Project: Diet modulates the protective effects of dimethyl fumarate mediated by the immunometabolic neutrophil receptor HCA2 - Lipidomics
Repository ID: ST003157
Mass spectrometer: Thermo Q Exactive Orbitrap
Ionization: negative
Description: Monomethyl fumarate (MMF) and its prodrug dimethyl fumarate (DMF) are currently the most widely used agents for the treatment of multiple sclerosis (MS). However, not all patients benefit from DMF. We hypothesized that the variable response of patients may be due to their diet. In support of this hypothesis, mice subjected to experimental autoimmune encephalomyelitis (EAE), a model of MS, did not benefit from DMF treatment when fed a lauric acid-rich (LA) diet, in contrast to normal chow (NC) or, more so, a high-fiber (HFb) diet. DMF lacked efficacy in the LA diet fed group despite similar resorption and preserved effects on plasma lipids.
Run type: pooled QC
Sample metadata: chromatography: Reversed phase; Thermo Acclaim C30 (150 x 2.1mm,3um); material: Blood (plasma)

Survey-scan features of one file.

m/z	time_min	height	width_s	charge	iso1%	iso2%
2611.7700	12.91	1.9e5	13	1	169	-
1594.1973	12.91	1.9e5	12	1	79	-
1053.5602	12.91	1.8e5	33	1	53	-
1814.1465	12.91	1.8e5	18	1	106	73
768.5573	12.91	1.6e5	12	-	-	-
2747.7332	12.91	1.6e5	13	1	103	92
1098.5415	12.91	1.5e5	24	1	54	-
894.6223	12.91	1.5e5	13	1	48	-
1166.5295	12.91	1.3e5	29	-	-	-
1974.1715	12.91	1.1e5	16	1	81	78
1730.1781	12.91	1.1e5	12	1	116	-
1950.1206	12.91	1.1e5	20	1	94	86
1715.2214	12.91	1.0e5	15	-	-	-
1647.2351	12.91	1.0e5	20	-	-	-
773.5356	12.91	9.7e4	20	-	-	-
778.5778	12.91	9.4e4	24	-	-	-
1014.5755	12.91	7.8e4	20	-	-	-
2897.7095	12.91	7.7e4	10	-	-	-
1196.5183	12.91	7.1e4	18	-	-	-
1851.1969	12.91	7.1e4	16	-	-	-
876.6351	12.91	6.7e4	18	-	-	-
2113.1177	12.91	6.3e4	18	1	80	-
1052.5493	12.91	6.1e4	60	-	-	-
311.1697	12.91	4.9e4	66	-	-	-
1370.4913	12.91	4.3e4	30	-	-	-
1026.5434	12.96	3.7e5	26	1	52	45
914.6127	12.96	3.6e5	20	1	69	26
849.5972	12.96	3.4e5	20	1	61	-
1046.5265	12.96	3.3e5	20	1	61	23
978.5405	12.96	3.1e5	18	1	47	39
1050.5868	12.96	2.6e5	24	1	72	20
971.6639	12.96	2.5e5	12	1	57	-
2408.8116	12.96	2.3e5	13	1	83	-
2543.7826	12.96	2.2e5	13	1	173	-
1847.2305	12.96	2.1e5	16	1	129	75
1678.1736	12.96	2.0e5	16	1	110	76
985.5744	12.96	2.0e5	24	1	47	-
1610.1858	12.96	1.8e5	13	1	65	57
962.5681	12.96	1.8e5	16	1	34	-
1882.1325	12.96	1.6e5	18	1	90	66
